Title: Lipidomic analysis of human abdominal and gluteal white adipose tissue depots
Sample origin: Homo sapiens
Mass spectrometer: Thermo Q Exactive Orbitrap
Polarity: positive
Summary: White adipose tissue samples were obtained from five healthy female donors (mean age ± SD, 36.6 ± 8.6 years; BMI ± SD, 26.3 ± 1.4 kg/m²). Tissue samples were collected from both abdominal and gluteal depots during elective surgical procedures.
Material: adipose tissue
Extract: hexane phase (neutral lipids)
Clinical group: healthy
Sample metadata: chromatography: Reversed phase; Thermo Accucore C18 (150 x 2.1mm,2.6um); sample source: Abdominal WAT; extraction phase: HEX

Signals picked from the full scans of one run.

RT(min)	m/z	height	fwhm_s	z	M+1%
32.91	488.8220	6.0e4	13	-	-
32.91	638.4063	6.0e4	22	-	-
32.91	600.8832	5.9e4	52	-	-
32.91	640.7736	5.6e4	11	-	-
32.91	699.8419	5.5e4	52	-	-
32.91	556.8091	5.2e4	13	-	-
32.91	656.0165	5.2e4	46	-	-
32.91	708.8483	5.1e4	77	-	-
32.91	608.5553	5.0e4	33	-	-
32.91	726.2579	5.0e4	41	-	-
32.91	717.4528	4.8e4	79	-	-
32.91	717.6532	4.5e4	49	-	-
32.91	602.9845	4.5e4	19	-	-
32.91	682.4324	4.1e4	52	-	-
32.91	804.2543	4.0e4	25	-	-
32.91	665.0224	3.9e4	33	-	-
32.91	804.5058	3.8e4	11	-	-
32.91	564.1948	3.8e4	27	-	-
32.91	629.1994	3.2e4	19	-	-
32.91	881.3005	3.1e4	30	-	-
32.91	859.2880	3.0e4	22	-	-
32.91	815.5123	3.0e4	19	-	-
32.95	262.8886	2.5e5	27	-	-
32.95	430.8546	1.8e5	24	-	-
32.95	404.8203	1.5e5	19	-	-
32.95	278.9016	1.4e5	27	-	-
32.95	498.8423	1.4e5	22	-	-
32.95	382.8382	1.3e5	24	-	-
32.95	352.8459	1.1e5	19	-	-
32.95	572.7864	7.0e4	16	-	-
32.95	586.2078	6.2e4	38	-	-
32.95	601.0504	6.0e4	63	-	-
32.95	647.2113	5.9e4	16	-	-
32.95	664.6209	5.5e4	33	-	-
32.95	691.2376	5.4e4	30	-	-
32.95	622.7286	4.6e4	46	-	-
32.95	571.5322	3.9e4	60	-	-
32.95	524.7721	3.8e4	16	-	-
32.95	300.8446	3.7e4	16	-	-
32.95	440.8722	2.8e4	11	-	-
33.00	436.8111	1.3e5	22	-	-
33.00	504.7990	9.5e4	19	-	-
33.00	330.8636	5.8e4	25	-	-
33.00	544.8359	5.6e4	25	-	-
33.00	682.2318	5.4e4	57	-	-
33.00	270.9717	5.2e4	30	-	-
33.00	510.7553	5.1e4	16	-	-
33.00	615.3914	4.9e4	52	2	84
33.00	659.7516	4.8e4	112	-	-
33.00	638.2057	4.8e4	38	-	-
33.00	735.0632	4.7e4	38	-	-
33.00	578.7429	4.5e4	14	-	-
33.00	690.8345	4.4e4	52	-	-
33.00	744.0688	4.4e4	52	-	-
33.00	538.8791	4.3e4	19	-	-
33.00	550.7923	4.2e4	16	-	-
33.00	586.0404	4.0e4	27	-	-
33.00	502.7898	3.9e4	11	-	-
33.00	629.6009	3.8e4	27	-	-
33.00	612.8231	3.6e4	16	-	-
33.00	655.6153	3.6e4	19	-	-
33.00	726.6592	3.5e4	77	-	-
33.00	446.8286	3.4e4	14	-	-
33.00	404.8078	3.3e4	14	-	-
33.00	488.7732	3.2e4	14	-	-
33.00	664.4209	3.2e4	35	-	-
33.00	608.0540	3.1e4	36	-	-
33.00	453.8014	2.9e4	16	-	-
33.00	892.5587	2.9e4	22	-	-
33.00	618.7797	2.7e4	11	-	-
33.04	368.8232	1.9e5	33	-	-
33.04	476.8485	7.1e4	27	-	-
33.04	608.2208	7.1e4	41	-	-
33.04	470.8921	6.7e4	27	-	-
33.04	566.7699	6.0e4	33	-	-
33.04	628.8009	5.0e4	22	-	-
33.04	482.8050	4.9e4	22	-	-
33.04	717.8543	4.3e4	49	-	-
33.04	634.7575	4.0e4	16	-	-
33.04	562.7166	4.0e4	19	-	-
33.04	637.9059	4.0e4	60	-	-
33.04	622.8441	3.7e4	19	-	-
33.04	682.0311	3.5e4	36	-	-
33.04	384.7971	3.2e4	22	-	-
33.04	734.8627	3.1e4	19	-	-
33.04	496.7711	2.5e4	16	-	-
33.09	420.7844	8.7e4	30	-	-
33.09	408.8607	7.2e4	30	-	-
33.09	593.7126	5.7e4	77	-	-
33.09	708.6467	4.9e4	46	-	-
33.09	414.8173	4.2e4	22	-	-
33.09	743.8686	4.0e4	90	-	-
33.09	341.8622	3.6e4	49	-	-
33.14	346.8412	1.1e5	44	-	-
33.14	402.9035	9.8e4	52	-	-
33.14	398.8027	7.4e4	36	-	-
33.14	615.7258	6.5e4	66	-	-
33.14	735.2638	5.0e4	60	-	-
33.14	540.7354	4.3e4	22	-	-
33.14	400.9300	4.0e4	49	-	-
